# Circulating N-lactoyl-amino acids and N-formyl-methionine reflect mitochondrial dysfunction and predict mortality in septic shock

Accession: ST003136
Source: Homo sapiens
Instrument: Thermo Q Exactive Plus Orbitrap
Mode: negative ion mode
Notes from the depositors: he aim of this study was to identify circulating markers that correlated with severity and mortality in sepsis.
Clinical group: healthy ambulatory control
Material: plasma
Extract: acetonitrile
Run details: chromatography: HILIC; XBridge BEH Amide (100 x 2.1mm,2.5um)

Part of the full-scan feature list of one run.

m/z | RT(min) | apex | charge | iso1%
430.077 | 2.19 | 3.0e4 | - | -
625.252 | 2.19 | 3.0e4 | - | -
582.203 | 2.19 | 2.9e4 | - | -
283.993 | 2.19 | 2.7e4 | - | -
392.066 | 2.19 | 2.7e4 | - | -
833.519 | 2.20 | 7.4e4 | 1 | 55
292.691 | 2.20 | 5.7e4 | - | -
379.601 | 2.20 | 4.7e4 | - | -
141.923 | 2.20 | 4.2e4 | - | -
556.205 | 2.20 | 4.1e4 | - | -
702.157 | 2.20 | 3.4e4 | - | -
135.020 | 2.20 | 3.3e4 | - | -
628.362 | 2.20 | 3.3e4 | - | -
163.935 | 2.20 | 2.9e4 | - | -
279.778 | 2.20 | 2.9e4 | - | -
479.148 | 2.20 | 2.8e4 | - | -
130.041 | 2.20 | 2.5e4 | - | -
243.765 | 2.22 | 1.1e5 | - | -
211.072 | 2.22 | 1.0e5 | - | -
504.309 | 2.22 | 1.0e5 | 1 | 32
160.922 | 2.22 | 6.6e4 | - | -
232.975 | 2.22 | 6.2e4 | - | -
114.986 | 2.22 | 6.1e4 | - | -
546.220 | 2.22 | 5.9e4 | - | -
162.920 | 2.22 | 5.5e4 | - | -
835.533 | 2.22 | 5.4e4 | - | -
305.679 | 2.22 | 5.0e4 | - | -
474.068 | 2.22 | 4.9e4 | - | -
245.763 | 2.22 | 4.8e4 | - | -
257.078 | 2.22 | 3.8e4 | - | -
220.767 | 2.22 | 3.5e4 | - | -
609.331 | 2.22 | 3.1e4 | - | -
323.044 | 2.22 | 2.6e4 | - | -
377.603 | 2.24 | 1.8e5 | - | -
111.020 | 2.24 | 1.6e5 | - | -
181.842 | 2.24 | 1.3e5 | - | -
350.151 | 2.24 | 4.7e4 | - | -
143.921 | 2.24 | 3.9e4 | - | -
508.339 | 2.24 | 3.7e4 | - | -
285.991 | 2.24 | 3.1e4 | - | -
73.030 | 2.26 | 5.4e5 | - | -
254.623 | 2.26 | 3.1e5 | 2 | 32
563.347 | 2.26 | 2.6e5 | 1 | 32
151.051 | 2.26 | 1.5e5 | - | -
585.331 | 2.26 | 1.0e5 | 1 | 34
303.681 | 2.26 | 7.5e4 | - | -
565.363 | 2.28 | 2.2e5 | - | -
568.362 | 2.28 | 1.5e5 | - | -
449.255 | 2.28 | 9.5e4 | - | -
333.653 | 2.28 | 4.1e4 | - | -
600.331 | 2.28 | 3.6e4 | - | -
120.038 | 2.28 | 3.4e4 | - | -
510.303 | 2.28 | 3.3e4 | - | -
551.348 | 2.28 | 2.7e4 | - | -
116.934 | 2.28 | 2.5e4 | - | -
377.270 | 2.28 | 2.5e4 | - | -
91.056 | 2.30 | 7.7e4 | - | -
120.909 | 2.30 | 3.5e4 | - | -
106.047 | 2.30 | 3.2e4 | - | -
115.015 | 2.30 | 2.8e4 | - | -
510.253 | 2.30 | 2.6e4 | - | -
272.944 | 2.30 | 2.5e4 | - | -
185.155 | 2.32 | 4.7e4 | - | -
270.945 | 2.32 | 2.9e4 | - | -
555.306 | 2.32 | 2.8e4 | - | -
118.911 | 2.32 | 2.6e4 | - | -
316.019 | 2.32 | 2.6e4 | - | -
561.331 | 2.34 | 6.7e5 | 1 | 30
540.331 | 2.34 | 3.3e5 | 1 | 30
552.331 | 2.34 | 3.2e5 | 1 | 31
95.025 | 2.34 | 1.6e5 | - | -
135.045 | 2.34 | 1.2e5 | - | -
106.044 | 2.34 | 1.1e5 | - | -
319.005 | 2.34 | 8.0e4 | - | -
173.045 | 2.34 | 7.6e4 | - | -
535.315 | 2.34 | 7.3e4 | 1 | 25
321.003 | 2.34 | 6.3e4 | - | -
564.331 | 2.34 | 6.3e4 | - | -
540.366 | 2.34 | 5.0e4 | - | -
523.315 | 2.34 | 4.0e4 | - | -
78.959 | 2.34 | 2.9e4 | - | -
92.975 | 2.34 | 2.6e4 | - | -
480.309 | 2.36 | 4.7e5 | 1 | 23
134.895 | 2.36 | 3.5e5 | - | -
167.083 | 2.36 | 2.5e5 | 1 | 10
580.326 | 2.36 | 1.9e5 | 1 | 32
314.234 | 2.36 | 1.1e5 | 1 | 22
136.892 | 2.36 | 1.1e5 | - | -
124.040 | 2.36 | 1.0e5 | - | -
509.300 | 2.36 | 9.7e4 | - | -
576.331 | 2.36 | 9.4e4 | 1 | 33
127.040 | 2.36 | 7.0e4 | - | -
330.265 | 2.36 | 6.2e4 | - | -
372.239 | 2.36 | 4.6e4 | - | -
139.051 | 2.36 | 3.3e4 | - | -
174.044 | 2.36 | 2.9e4 | - | -
231.160 | 2.36 | 2.8e4 | - | -
152.012 | 2.36 | 2.6e4 | - | -
602.384 | 2.36 | 2.6e4 | - | -
197.082 | 2.36 | 2.5e4 | - | -
